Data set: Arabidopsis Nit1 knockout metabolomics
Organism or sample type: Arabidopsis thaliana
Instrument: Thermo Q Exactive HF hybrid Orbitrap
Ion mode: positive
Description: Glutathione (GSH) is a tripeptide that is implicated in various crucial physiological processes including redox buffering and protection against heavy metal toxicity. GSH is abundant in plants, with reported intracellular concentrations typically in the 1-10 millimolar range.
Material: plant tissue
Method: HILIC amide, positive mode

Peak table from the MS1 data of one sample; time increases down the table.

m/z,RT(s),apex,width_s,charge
100.076,181,7.3e6,10,-
141.041,181,3.4e6,4,1
139.915,181,1.6e6,7,-
328.197,182,5.4e6,3,1
95.086,182,4.1e6,1,-
381.114,182,4.0e6,8,1
97.076,182,2.2e6,3,-
124.087,182,1.9e6,9,1
780.554,182,1.7e6,8,-
192.069,182,1.7e6,5,1
114.055,182,1.5e6,6,-
296.171,182,1.5e6,8,-
241.144,182,1.5e6,3,-
114.091,182,1.2e6,2,-
197.117,182,1.2e6,6,-
758.569,182,1.1e6,7,1
180.102,182,4.2e6,2,-
149.117,182,1.0e6,3,-
128.107,183,1.6e6,2,-
102.821,184,3.9e6,2,-
103.815,184,5.9e6,3,-
104.399,184,5.8e6,3,-
105.417,184,4.1e6,5,-
279.259,184,2.5e6,3,-
67.549,185,2.0e6,2,-
436.298,185,1.5e6,2,-
271.199,185,1.2e6,2,-
67.550,185,1.0e6,2,-
102.822,185,3.7e6,3,-
108.132,186,1.9e6,3,-
232.120,186,1.3e6,4,-
104.127,188,2.9e6,2,-
133.080,188,1.2e6,2,-
105.053,188,1.1e6,2,-
119.086,188,1.1e6,4,-
120.084,188,5.4e6,2,-
310.150,188,2.6e6,4,1
100.076,189,8.0e6,1,-
104.116,189,1.0e6,2,-
85.028,189,6.7e6,2,-
180.087,189,4.1e6,9,-
149.096,189,2.1e6,5,-
373.128,189,1.8e6,8,-
86.096,190,6.9e6,2,-
286.274,190,6.7e6,3,1
261.074,190,2.1e6,10,-
381.114,190,1.9e6,8,-
144.113,190,1.8e6,3,-
193.086,190,1.8e6,4,-
346.077,190,1.6e6,7,-
268.264,190,1.5e6,3,-
278.124,190,1.4e6,8,-
163.075,190,1.2e6,5,-
224.121,190,1.2e6,11,-
175.060,190,7.3e6,4,1
145.050,190,7.0e6,4,-
369.118,190,6.0e6,7,1
127.039,190,3.6e6,13,-
176.038,190,2.3e6,14,-
208.137,190,2.1e6,3,1
340.052,190,2.0e6,5,1
210.097,190,1.9e6,4,-
758.569,190,1.8e6,10,-
242.087,190,1.8e6,11,-
130.065,190,1.8e6,7,-
172.061,190,1.7e6,7,-
161.133,190,1.6e6,6,1
224.077,190,1.6e6,8,-
198.088,190,1.5e6,9,-
780.554,190,1.5e6,8,1
223.133,190,1.4e6,7,1
165.128,190,1.3e6,5,-
369.191,190,1.3e6,7,-
245.100,190,1.3e6,6,-
199.060,190,1.2e6,4,-
109.029,190,1.1e6,10,-
296.171,190,1.0e6,8,-
124.087,191,1.0e6,2,-
99.092,191,4.0e6,3,-
163.060,193,3.9e6,12,-
104.104,193,1.1e6,3,-
412.121,193,2.1e6,6,1
114.103,193,2.0e6,3,-
204.087,193,1.6e6,7,-
782.569,193,1.0e6,9,1
174.103,193,3.9e6,2,1
88.076,193,3.7e6,26,-
119.053,193,2.1e6,7,-
486.306,193,1.0e6,3,1
486.234,194,1.5e6,3,1
145.050,194,6.7e6,3,1
97.029,194,4.0e6,13,1
151.042,194,3.8e6,1,-
756.554,194,2.3e6,13,-
778.538,194,1.2e6,11,-
196.097,194,1.1e6,3,-
83.086,194,9.8e5,3,-
83.060,195,2.3e6,3,-
158.027,196,5.2e6,13,-
100.076,196,8.5e6,7,-
133.032,197,8.6e6,5,1
406.244,197,7.2e6,9,1
145.050,197,6.1e6,6,-
129.102,197,4.6e6,7,1
69.045,197,3.8e6,3,-
191.143,197,3.7e6,9,1
227.164,197,3.5e6,9,1
184.097,197,2.6e6,6,-
418.207,197,1.4e6,9,1
371.207,197,1.3e6,9,1
200.092,197,1.2e6,10,-
142.050,197,1.0e6,7,-
366.213,197,1.0e6,6,-
171.149,197,1.5e6,3,-
202.108,198,6.3e6,6,1
221.116,198,2.1e6,6,-
90.055,198,1.6e6,4,-
106.069,198,1.0e6,2,-
129.102,199,6.3e6,2,-
85.028,199,3.9e6,3,-
220.061,199,1.0e6,6,-
85.076,200,3.4e6,2,-
364.088,201,4.9e6,3,1
175.039,201,4.8e6,7,-
432.187,201,4.3e6,8,1
409.111,201,3.6e6,5,1
147.044,201,2.9e6,7,1
174.076,201,2.9e6,3,-
150.058,201,2.5e6,3,-
91.054,201,2.3e6,3,1
139.075,201,2.3e6,5,1
305.150,201,2.0e6,6,-
347.061,201,1.8e6,3,1
119.049,201,1.8e6,6,1
202.126,201,1.5e6,3,-
86.060,201,1.4e6,6,-
795.232,201,1.3e6,5,-
203.139,201,1.1e6,2,-
92.037,201,1.0e6,6,-
220.138,201,1.0e6,6,-
194.121,201,2.0e6,2,-
225.086,202,1.6e6,8,-
138.055,203,4.9e6,2,-
88.076,203,3.1e6,2,-
207.054,203,1.1e6,8,-
386.121,203,5.2e6,9,-
207.061,203,2.1e6,3,-
207.056,203,1.4e6,7,-
372.129,203,9.9e5,6,-
119.086,204,1.1e6,3,-
189.128,205,7.6e6,17,1
104.071,205,3.2e6,3,-
123.117,205,1.4e6,7,-
149.117,205,1.3e6,7,-
328.197,205,6.5e6,7,-
192.077,205,5.9e6,4,-
425.157,205,3.6e6,9,-
353.192,205,3.2e6,7,-
388.205,205,2.9e6,9,1
174.113,205,2.4e6,8,-
282.156,206,3.1e6,6,1
127.098,206,1.6e6,2,-
162.076,207,1.4e6,6,1
378.176,207,7.0e6,7,1
95.086,207,5.6e6,9,1
135.117,207,4.9e6,9,1
445.255,207,3.9e6,9,1
163.112,207,3.9e6,9,1
149.096,207,3.6e6,9,1
161.133,207,3.0e6,9,-
139.050,207,2.5e6,7,1
120.045,207,2.4e6,7,1
432.259,207,2.1e6,8,1
123.081,207,1.6e6,9,-
119.086,207,1.6e6,7,-
179.143,207,1.5e6,9,-
113.060,207,1.2e6,9,-
147.117,207,1.2e6,11,-
165.128,207,1.1e6,9,-
181.086,207,1.1e6,10,-
144.066,207,1.0e6,7,-
118.065,208,4.4e6,7,-
381.114,208,2.2e6,9,1
163.042,208,1.3e6,4,-
232.028,209,1.4e6,5,-
192.066,209,1.2e6,8,-
118.065,210,5.4e6,4,1
209.117,210,3.0e6,10,1
144.045,210,2.7e6,7,-
346.077,210,2.2e6,9,1
196.064,210,2.1e6,38,1
84.044,210,2.0e6,25,-
324.108,210,1.3e6,7,-
268.139,212,4.7e6,13,1
88.076,212,3.8e6,12,-
241.143,212,2.2e6,9,-
209.140,212,1.6e6,3,-
137.060,212,1.0e6,10,-
146.064,212,6.6e6,29,-
156.113,212,5.8e6,7,-
